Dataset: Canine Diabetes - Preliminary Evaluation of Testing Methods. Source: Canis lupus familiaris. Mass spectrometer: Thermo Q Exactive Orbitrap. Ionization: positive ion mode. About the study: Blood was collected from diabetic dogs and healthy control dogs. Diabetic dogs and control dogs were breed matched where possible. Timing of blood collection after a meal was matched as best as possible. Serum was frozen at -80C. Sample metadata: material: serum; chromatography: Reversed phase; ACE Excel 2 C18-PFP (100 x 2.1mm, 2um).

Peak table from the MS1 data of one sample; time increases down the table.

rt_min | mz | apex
9.10 | 83.517 | 2.2e5
9.10 | 88.509 | 1.1e5
9.10 | 91.504 | 7.8e4
9.12 | 187.086 | 1.3e5
9.12 | 277.104 | 8.6e4
9.14 | 82.022 | 6.2e5
9.14 | 329.156 | 2.0e5
9.14 | 233.091 | 1.6e5
9.14 | 82.019 | 1.1e5
9.14 | 146.499 | 9.6e4
9.16 | 90.507 | 2.0e5
9.16 | 183.138 | 1.1e5
9.17 | 177.127 | 2.5e5
9.17 | 188.128 | 1.5e5
9.17 | 269.136 | 1.3e5
9.17 | 223.130 | 1.1e5
9.17 | 90.009 | 8.8e4
9.18 | 199.130 | 1.3e5
9.18 | 265.081 | 1.2e5
9.18 | 177.148 | 8.9e4
9.18 | 458.331 | 8.7e4
9.19 | 202.143 | 3.3e5
9.19 | 184.057 | 1.3e5
9.19 | 186.149 | 9.5e4
9.22 | 171.101 | 5.9e5
9.22 | 189.112 | 3.5e5
9.22 | 175.573 | 3.3e5
9.22 | 208.130 | 1.5e5
9.22 | 268.085 | 1.5e5
9.22 | 125.096 | 1.2e5
9.22 | 143.551 | 1.0e5
9.22 | 251.185 | 9.2e4
9.22 | 268.211 | 8.9e4
9.23 | 163.544 | 6.3e5
9.23 | 152.036 | 1.0e5
9.23 | 242.047 | 9.6e4
9.23 | 502.358 | 8.5e4
9.25 | 82.537 | 3.8e5
9.25 | 104.532 | 1.5e5
9.25 | 73.532 | 1.4e5
9.25 | 88.509 | 1.1e5
9.26 | 516.298 | 2.1e5
9.26 | 141.127 | 7.8e4
9.29 | 148.075 | 3.2e5
9.29 | 279.120 | 2.5e5
9.29 | 274.164 | 1.4e5
9.29 | 147.062 | 9.8e4
9.30 | 73.532 | 1.3e5
9.31 | 256.169 | 1.0e5
9.33 | 83.517 | 2.3e5
9.33 | 236.185 | 1.8e5
9.35 | 208.154 | 7.7e5
9.35 | 131.107 | 4.4e5
9.35 | 170.046 | 3.1e5
9.35 | 156.067 | 2.4e5
9.35 | 73.065 | 2.0e5
9.35 | 149.533 | 1.9e5
9.35 | 159.065 | 1.6e5
9.35 | 222.169 | 7.9e4
9.36 | 220.136 | 9.6e5
9.36 | 90.507 | 2.4e5
9.36 | 245.138 | 1.8e5
9.36 | 203.109 | 1.7e5
9.36 | 103.532 | 9.9e4
9.37 | 77.999 | 1.4e5
9.37 | 201.112 | 7.8e4
9.39 | 251.125 | 1.7e5
9.39 | 211.169 | 9.5e4
9.40 | 251.161 | 2.2e5
9.44 | 267.120 | 2.4e5
9.44 | 512.267 | 1.9e5
9.44 | 529.293 | 9.8e4
9.44 | 262.165 | 7.7e4
9.45 | 216.159 | 2.9e5
9.45 | 384.295 | 1.8e5
9.45 | 389.250 | 1.4e5
9.45 | 367.268 | 8.9e4
9.46 | 82.022 | 5.8e5
9.46 | 345.226 | 3.9e5
9.46 | 79.018 | 2.7e5
9.48 | 239.125 | 3.2e5
9.48 | 90.507 | 2.3e5
9.48 | 212.604 | 1.5e5
9.48 | 155.059 | 1.1e5
9.48 | 214.122 | 9.4e4
9.48 | 441.245 | 8.0e4
9.50 | 327.216 | 2.6e5
9.50 | 141.091 | 1.7e5
9.50 | 367.208 | 8.2e4
9.50 | 291.195 | 7.9e4
9.54 | 218.211 | 3.1e5
9.54 | 206.117 | 1.6e5
9.54 | 132.081 | 1.3e5
9.54 | 152.947 | 9.4e4
9.55 | 79.018 | 2.5e5
9.57 | 220.169 | 2.0e5
9.58 | 161.059 | 1.1e5
9.58 | 201.112 | 9.8e4
9.58 | 183.101 | 9.2e4
9.58 | 102.141 | 9.0e4
